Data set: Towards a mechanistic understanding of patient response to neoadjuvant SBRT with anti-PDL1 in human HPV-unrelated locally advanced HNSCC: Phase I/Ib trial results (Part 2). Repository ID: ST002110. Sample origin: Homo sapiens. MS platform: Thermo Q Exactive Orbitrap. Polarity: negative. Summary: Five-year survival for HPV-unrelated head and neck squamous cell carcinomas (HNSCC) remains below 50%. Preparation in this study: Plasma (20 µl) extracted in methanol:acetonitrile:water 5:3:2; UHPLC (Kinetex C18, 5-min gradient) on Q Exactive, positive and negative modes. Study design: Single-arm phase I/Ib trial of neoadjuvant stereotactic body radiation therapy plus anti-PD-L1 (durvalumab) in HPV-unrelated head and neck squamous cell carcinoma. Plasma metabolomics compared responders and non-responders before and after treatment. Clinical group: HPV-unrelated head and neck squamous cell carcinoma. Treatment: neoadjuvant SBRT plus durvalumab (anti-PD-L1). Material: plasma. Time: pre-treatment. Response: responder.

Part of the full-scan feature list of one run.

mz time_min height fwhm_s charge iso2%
287.186 1.97 2.0e4 3 - -
199.133 1.98 1.0e5 5 1 -
103.002 1.98 1.5e4 9 - -
270.208 1.99 5.9e4 3 - -
303.200 1.99 4.0e4 2 - -
323.190 1.99 2.4e4 3 - -
285.207 1.99 1.2e4 5 - -
213.149 2.00 4.3e4 6 - -
307.195 2.00 2.4e4 2 - -
177.091 2.00 1.4e4 2 - -
367.216 2.00 1.3e4 2 - -
257.176 2.01 6.6e4 3 - -
455.267 2.01 7.3e3 3 - -
580.362 2.02 5.0e4 3 1 -
556.318 2.02 2.1e4 3 - -
279.160 2.02 1.6e4 2 - -
239.059 2.05 9.1e4 2 - -
143.107 2.06 9.1e4 4 - -
745.551 2.06 8.9e3 7 - -
854.591 2.07 2.8e4 15 - -
520.393 2.07 7.5e3 6 - -
293.176 2.07 8.0e4 2 - -
103.016 2.08 1.3e5 3 - -
282.207 2.08 4.5e4 4 - -
227.165 2.10 9.5e4 2 - -
112.050 2.10 1.6e4 4 - -
128.011 2.10 2.0e5 2 - -
114.008 2.10 6.6e4 4 - -
136.038 2.10 2.2e4 4 - -
220.046 2.11 1.9e4 4 - -
169.122 2.13 3.4e4 2 - -
178.025 2.13 2.5e4 3 - -
84.019 2.13 2.2e4 5 - -
126.008 2.13 2.7e4 2 - -
459.202 2.14 1.2e5 2 - -
443.242 2.15 3.7e4 4 - -
268.059 2.15 3.6e4 4 - -
231.063 2.16 5.8e4 18 - -
137.009 2.16 5.6e4 20 - -
166.025 2.16 5.0e4 20 - -
178.036 2.16 5.0e4 16 - -
255.063 2.16 4.8e4 16 - -
193.035 2.16 4.7e4 6 - -
176.033 2.16 3.4e4 3 - -
279.075 2.16 3.2e4 3 - -
114.029 2.17 4.4e4 6 - -
201.052 2.17 1.4e5 18 - -
150.066 2.17 1.3e5 100 - -
188.020 2.17 1.2e5 17 - -
145.998 2.17 7.3e4 18 - -
124.998 2.17 7.1e4 10 - -
140.045 2.17 6.5e4 24 - -
139.014 2.17 6.0e4 16 - -
127.014 2.17 5.3e4 14 - -
83.995 2.17 4.6e4 7 - -
150.041 2.17 4.5e4 11 - -
162.053 2.17 4.2e4 17 - -
204.088 2.17 4.2e4 6 - -
240.052 2.17 3.4e4 5 - -
162.030 2.18 1.8e5 18 - -
137.046 2.18 1.8e5 14 - -
104.011 2.18 1.8e5 14 - -
133.039 2.18 1.7e5 25 - -
202.036 2.18 1.7e5 19 - -
97.039 2.18 1.7e5 26 - -
96.019 2.18 1.7e5 12 - -
189.041 2.18 1.7e5 19 - -
204.052 2.18 1.7e5 16 - -
109.998 2.18 1.6e5 14 - -
121.003 2.18 1.6e5 17 - -
121.039 2.18 1.6e5 22 - -
128.024 2.18 1.6e5 20 - -
67.029 2.18 1.5e5 16 - -
129.019 2.18 1.5e5 17 - -
202.073 2.18 1.5e5 26 - -
106.016 2.18 1.5e5 14 - -
123.006 2.18 1.5e5 18 - -
100.014 2.18 1.4e5 9 - -
99.990 2.18 1.4e5 10 - -
126.030 2.18 1.4e5 15 - -
176.057 2.18 1.3e5 22 - -
164.045 2.18 1.3e5 26 - -
85.003 2.18 1.2e5 8 - -
125.034 2.18 1.2e5 15 - -
216.052 2.18 1.2e5 18 - -
77.013 2.18 1.2e5 14 - -
215.068 2.18 1.2e5 21 - -
237.053 2.18 1.2e5 19 - -
140.009 2.18 1.1e5 12 - -
176.020 2.18 1.1e5 18 - -
75.007 2.18 1.1e5 12 - -
105.008 2.18 1.1e5 14 - -
139.025 2.18 1.1e5 16 - -
167.020 2.18 1.1e5 13 - -
106.027 2.18 1.1e5 12 - -
165.004 2.18 9.5e4 10 - -
241.048 2.18 9.0e4 5 - -
152.045 2.18 8.8e4 13 - -
164.033 2.18 8.6e4 18 - -
240.064 2.18 8.5e4 18 - -
137.022 2.18 8.4e4 18 - -
173.010 2.18 8.1e4 17 - -
148.001 2.18 7.8e4 17 - -
140.012 2.18 7.8e4 19 - -
150.017 2.18 7.8e4 14 - -
179.020 2.18 7.8e4 4 - -
229.084 2.18 7.4e4 17 - -
109.027 2.18 7.3e4 14 - -
152.009 2.18 6.7e4 10 - -
212.068 2.18 6.6e4 21 - -
72.992 2.18 6.5e4 6 - -
217.047 2.18 6.5e4 16 - -
100.003 2.18 6.4e4 12 - -
113.034 2.18 6.2e4 10 - -
253.809 2.18 6.2e4 18 - -
157.038 2.18 6.2e4 21 - -
250.048 2.18 6.1e4 19 - -
189.028 2.18 5.9e4 16 - -
254.079 2.18 5.8e4 21 - -
192.052 2.18 5.6e4 18 - -
141.029 2.18 5.6e4 7 - -
220.037 2.18 5.5e4 21 - -
189.052 2.18 5.5e4 19 - -
206.031 2.18 5.5e4 14 - -
192.015 2.18 5.4e4 16 - -
96.031 2.18 5.4e4 15 - -
181.035 2.18 5.4e4 7 - -
164.057 2.18 5.1e4 9 - -
151.014 2.18 5.1e4 18 - -
114.018 2.18 5.0e4 7 - -
104.000 2.18 5.0e4 18 - -
191.020 2.18 4.9e4 16 - -
226.061 2.18 4.9e4 16 - -
125.009 2.18 4.8e4 5 - -
154.025 2.18 4.8e4 11 - -
195.054 2.18 4.7e4 6 - -
116.011 2.18 4.6e4 5 - -
175.036 2.18 4.5e4 20 - -
157.026 2.18 4.5e4 5 - -
81.008 2.18 4.4e4 8 - -
112.014 2.18 4.4e4 13 - -
215.057 2.18 4.3e4 6 - -
91.005 2.18 4.3e4 12 - -
112.003 2.18 4.2e4 8 - -
275.080 2.18 4.1e4 5 - -
218.031 2.18 3.9e4 7 - -
228.064 2.18 3.9e4 4 - -
205.036 2.18 3.8e4 5 - -
249.064 2.18 3.6e4 2 - -
160.033 2.18 8.6e4 21 - -
256.059 2.18 3.5e4 6 - -
236.032 2.18 3.3e4 6 - -
155.023 2.19 1.9e5 21 - -
148.038 2.19 1.1e5 19 - -
159.054 2.19 6.5e4 20 - -
162.017 2.19 5.9e4 15 - -
185.010 2.19 5.0e4 17 - -
170.010 2.20 1.3e5 22 - -
193.039 2.20 4.0e4 5 - -
142.003 2.20 3.2e4 8 - -
199.025 2.21 7.5e4 13 - -
238.073 2.21 3.0e4 4 - -
115.014 2.22 1.6e5 12 - -
175.044 2.22 7.4e4 16 - -
251.069 2.22 7.3e4 18 - -
243.063 2.22 6.9e4 19 - -
159.041 2.22 6.8e4 22 - -
212.045 2.22 6.7e4 18 - -
112.998 2.22 6.1e4 16 - -
149.035 2.22 6.1e4 18 - -
230.068 2.22 5.8e4 14 - -
174.005 2.22 5.4e4 19 - -
173.029 2.22 4.4e4 16 - -
83.000 2.22 4.4e4 13 - -
213.041 2.22 4.0e4 18 - -
268.059 2.22 3.9e4 1 - -
103.012 2.22 3.5e4 2 - -
199.044 2.22 3.5e4 5 - -
187.045 2.22 5.6e4 19 - -
124.027 2.23 4.1e4 19 - -
158.022 2.24 1.2e5 19 - -
200.021 2.24 9.1e4 18 - -
146.009 2.24 7.2e4 15 - -
197.065 2.24 4.7e4 14 - -
198.065 2.24 4.6e4 8 - -
114.008 2.25 1.9e5 5 - -
79.029 2.25 1.9e5 14 - -
160.014 2.25 1.7e5 22 - -
214.036 2.25 1.0e5 18 - -
84.008 2.25 9.8e4 16 - -
179.056 2.25 9.5e4 18 - -
191.057 2.25 9.1e4 27 - -
109.014 2.25 8.4e4 14 - -
176.045 2.25 7.8e4 19 - -
365.218 2.25 7.0e4 13 - -
266.116 2.25 6.7e4 17 - -
136.998 2.25 6.1e4 15 - -
305.197 2.25 6.1e4 16 - -
199.049 2.25 6.1e4 15 - -
188.033 2.25 5.8e4 18 - -
